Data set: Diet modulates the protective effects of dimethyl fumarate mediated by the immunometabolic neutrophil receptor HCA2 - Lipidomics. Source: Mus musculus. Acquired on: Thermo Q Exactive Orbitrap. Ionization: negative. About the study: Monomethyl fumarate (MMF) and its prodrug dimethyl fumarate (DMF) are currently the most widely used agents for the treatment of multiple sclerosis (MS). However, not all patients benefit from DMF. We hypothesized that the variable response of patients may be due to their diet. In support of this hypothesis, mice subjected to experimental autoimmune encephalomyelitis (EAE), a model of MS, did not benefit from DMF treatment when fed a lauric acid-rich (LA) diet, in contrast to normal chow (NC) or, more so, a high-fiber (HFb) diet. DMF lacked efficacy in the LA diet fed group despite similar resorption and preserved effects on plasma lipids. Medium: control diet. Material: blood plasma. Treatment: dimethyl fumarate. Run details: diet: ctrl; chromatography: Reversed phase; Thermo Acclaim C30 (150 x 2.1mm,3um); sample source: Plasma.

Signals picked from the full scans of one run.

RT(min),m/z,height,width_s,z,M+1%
5.78,300.0052,7.0e4,21,-,-
5.78,646.8579,6.2e4,24,-,-
5.78,700.9126,6.2e4,17,-,-
5.78,311.2019,4.5e4,17,-,-
5.83,383.1899,7.3e5,7,-,-
5.83,588.8985,2.6e5,17,-,-
5.83,293.1759,2.3e5,11,-,-
5.83,361.1635,2.0e5,11,-,-
5.83,1109.6945,1.7e5,7,1,78
5.83,602.9147,1.7e5,13,-,-
5.83,368.2420,1.6e5,7,-,-
5.83,351.2518,1.6e5,9,-,-
5.83,378.1536,1.5e5,13,-,-
5.83,452.9235,1.3e5,15,-,-
5.83,441.0882,9.1e4,17,-,-
5.83,534.9270,8.3e4,23,-,-
5.83,724.8744,7.8e4,93,-,-
5.83,604.8722,7.2e4,17,-,-
5.83,905.5205,6.3e4,18,-,-
5.83,466.9387,5.5e4,17,-,-
5.83,537.9010,4.4e4,17,-,-
5.83,524.8980,4.4e4,16,-,-
5.86,650.4408,3.7e5,13,1,28
5.86,520.9109,2.6e5,17,-,-
5.86,590.4201,2.5e5,8,1,35
5.86,1342.7501,1.8e5,8,1,57
5.86,283.2645,1.5e5,9,-,-
5.86,717.5206,1.1e5,10,-,-
5.86,578.8695,9.3e4,15,-,-
5.86,413.2226,8.7e4,7,-,-
5.86,657.5003,7.8e4,10,-,-
5.86,547.9582,7.7e4,26,-,-
5.86,510.8821,7.5e4,11,-,-
5.86,861.4683,6.8e4,7,-,-
5.90,590.4470,3.1e5,18,1,33
5.93,760.4020,7.5e4,14,1,35
5.93,933.4932,5.4e4,7,-,-
5.93,1032.3527,4.6e4,10,1,36
5.96,624.4264,5.7e5,12,1,36
5.96,564.4047,5.3e5,12,1,32
5.96,865.5050,2.6e5,13,1,57
5.96,619.4232,8.7e4,11,1,36
5.96,971.6284,6.6e4,7,-,-
5.96,896.3776,6.5e4,10,1,35
5.96,828.3904,6.4e4,12,1,40
5.96,964.3649,4.9e4,10,1,56
5.96,593.4075,4.9e4,6,-,-
5.99,692.4150,8.6e4,15,1,39
5.99,901.5485,4.9e4,10,1,57
6.02,1442.7832,2.0e5,10,1,78
6.04,1368.7669,1.4e5,12,1,80
6.04,1510.7685,4.0e4,8,1,78
6.07,602.4478,5.1e5,16,1,40
6.07,786.5106,6.2e4,15,1,53
6.09,536.3891,1.8e5,13,1,35
6.09,490.3583,6.5e4,9,1,21
6.09,604.3778,4.3e4,14,1,45
6.12,560.4367,4.9e5,9,1,35
6.12,866.5582,9.3e4,18,-,-
6.15,590.4474,1.8e5,9,1,33
6.15,572.4369,4.9e4,12,1,40
6.17,842.5579,1.4e5,16,1,47
6.17,1472.8158,4.2e4,12,1,64
6.19,841.5054,1.4e5,10,1,55
6.19,780.5480,1.2e5,10,1,60
6.26,601.3737,2.7e5,10,1,26
6.26,855.5052,1.4e5,10,1,54
6.26,647.3795,8.9e4,10,1,42
6.26,669.3615,8.1e4,9,1,38
6.26,605.4081,5.6e4,13,-,-
6.26,783.3549,5.4e4,9,1,40
6.26,737.3491,5.1e4,9,1,29
6.26,873.3248,4.4e4,10,1,46
6.26,715.3671,4.0e4,10,1,53
6.29,672.4509,7.1e4,11,1,45
6.29,818.5568,5.6e4,23,-,-
6.29,1004.1900,5.5e4,7,1,61
6.29,805.3368,5.4e4,10,1,39
6.29,808.4258,4.3e4,11,1,49
6.31,762.5093,1.4e5,12,1,49
6.31,1339.7066,6.2e4,10,-,-
6.31,896.5472,5.6e4,13,1,62
6.31,1394.7826,4.5e4,12,1,83
6.31,705.5210,4.2e4,10,-,-
6.34,750.5365,4.6e5,10,1,47
6.36,769.5520,5.9e4,11,1,57
6.39,607.4229,3.9e5,10,1,40
6.39,817.5046,2.3e5,14,1,51
6.39,1534.8500,1.5e5,10,1,71
6.39,597.3941,7.9e4,10,1,38
6.39,651.4494,5.1e4,10,1,45
6.39,586.4521,4.9e4,19,-,-
6.39,919.4608,4.7e4,12,2,95
6.39,624.4111,4.5e4,7,1,50
6.39,885.4916,3.9e4,13,-,-
6.42,1119.7161,2.3e5,10,1,84
6.42,619.4227,1.6e5,9,1,41
6.42,911.4632,8.4e4,13,2,85
6.42,609.3944,3.8e4,6,-,-
6.45,1356.7657,2.8e5,11,1,67
6.45,782.4995,7.6e4,13,1,45
6.45,662.4656,7.1e4,8,1,32
6.45,903.4656,6.8e4,10,2,111
6.45,1133.6960,6.4e4,8,1,63
6.45,1424.7529,6.2e4,9,1,73
6.48,617.4658,1.5e5,12,1,15
6.48,735.5312,1.2e5,11,1,39
6.50,876.4823,6.6e4,9,1,47
6.50,675.5087,6.3e4,11,1,35
6.50,944.4682,5.5e4,9,1,34
6.50,1323.7111,4.3e4,7,1,67
6.50,891.6826,4.3e4,9,1,58
6.53,854.4998,2.8e5,9,-,-
6.53,738.5097,1.4e5,12,1,52
6.53,642.4400,1.1e5,10,1,30
6.53,925.5234,9.7e4,14,1,47
6.53,1388.7924,8.0e4,9,1,73
6.53,577.4499,5.8e4,7,-,-
6.53,914.3900,5.2e4,9,1,45
6.53,778.4146,4.9e4,10,1,62
6.53,846.4038,4.3e4,11,1,40
6.53,710.4276,3.9e4,10,1,41
6.55,483.7973,9.0e4,9,-,-
6.55,553.8038,7.4e4,7,-,-
6.55,857.5193,7.3e4,18,1,73
6.55,479.8030,6.2e4,9,-,-
6.55,659.4303,4.6e4,9,1,32
6.55,539.7877,4.4e4,12,-,-
6.55,465.7868,4.2e4,10,-,-
6.55,844.5704,3.9e4,24,-,-
6.57,887.5330,7.3e4,9,1,46
6.60,872.5469,2.7e5,15,1,54
6.60,940.5343,5.0e4,14,1,64
6.62,636.4624,5.3e4,14,1,40
6.65,793.5042,1.6e5,12,1,50
6.65,638.4418,1.3e5,12,1,34
6.65,578.4200,9.9e4,14,1,35
6.65,867.5207,7.1e4,11,1,77
6.67,1470.8123,4.0e5,9,1,82
6.67,761.5465,3.9e5,11,1,42
6.67,905.5213,1.5e5,9,1,46
6.67,701.5248,1.2e5,11,1,52
6.67,474.3627,1.1e5,9,1,32
6.67,1538.7988,8.7e4,9,1,82
6.67,829.5342,7.9e4,9,1,44
6.67,897.5209,5.0e4,11,1,53
6.67,965.5095,5.0e4,11,1,43
6.67,1606.7872,4.4e4,8,1,91
6.67,1033.4982,3.9e4,9,-,-
6.70,762.5091,1.3e5,14,1,58
6.70,520.3779,7.5e4,11,1,29
6.70,686.4658,7.1e4,11,1,47
6.70,890.4285,4.2e4,9,-,-
6.73,550.4248,6.7e4,16,1,49
6.75,1305.7544,2.1e5,9,1,68
6.75,845.5824,9.2e4,14,-,-
6.75,1259.7470,6.4e4,9,1,93
6.75,1373.7416,6.2e4,9,1,67
6.75,1441.7287,4.7e4,8,1,47
6.78,922.5622,3.6e5,12,1,59
6.78,846.5867,8.5e4,19,-,-
6.78,610.4461,7.0e4,16,1,43
6.78,1321.6943,5.0e4,7,-,-
6.78,1058.5372,4.7e4,9,1,58
6.81,831.5033,3.5e5,12,1,35
6.81,830.4992,3.5e5,11,-,-
6.81,901.5465,8.5e4,12,1,67
6.81,920.4693,7.1e4,9,1,52
6.81,988.4559,5.4e4,11,1,63
6.81,990.5498,5.4e4,11,1,77
6.81,1189.4862,5.2e4,16,-,-
6.83,852.4814,7.7e4,12,1,58
6.83,796.5295,5.1e4,9,-,-
6.83,1324.4567,3.9e4,13,-,-
6.85,769.5032,1.4e5,11,1,53
6.85,665.4644,9.7e4,10,1,39
6.85,638.4254,6.0e4,10,1,54
6.85,1183.6924,4.6e4,11,-,-
6.88,621.4376,7.7e5,10,1,42
6.88,616.4620,4.9e5,11,1,34
6.88,790.5669,1.4e5,10,1,42
6.88,611.4088,1.3e5,10,1,33
6.88,522.3925,1.0e5,13,1,32
6.88,1719.9150,5.0e4,8,1,66
6.91,1532.8325,1.1e5,11,1,76
6.91,817.5435,6.8e4,14,-,-
6.91,868.5151,6.5e4,12,-,-
6.91,815.6293,6.3e4,10,-,-
6.91,884.5355,4.9e4,22,-,-
6.91,586.4508,4.5e4,23,-,-
6.91,1153.4687,4.5e4,7,-,-
6.93,818.4989,7.0e4,14,-,-
6.93,847.5911,5.1e4,19,-,-
6.93,843.5191,4.9e4,7,-,-
6.93,820.5144,4.0e4,8,-,-
6.97,822.5300,7.2e5,12,1,59
6.97,659.5134,6.6e5,14,1,45
6.97,787.5228,2.2e5,12,-,-
6.97,604.4614,1.9e5,19,1,42
6.97,923.4969,1.5e5,12,1,58
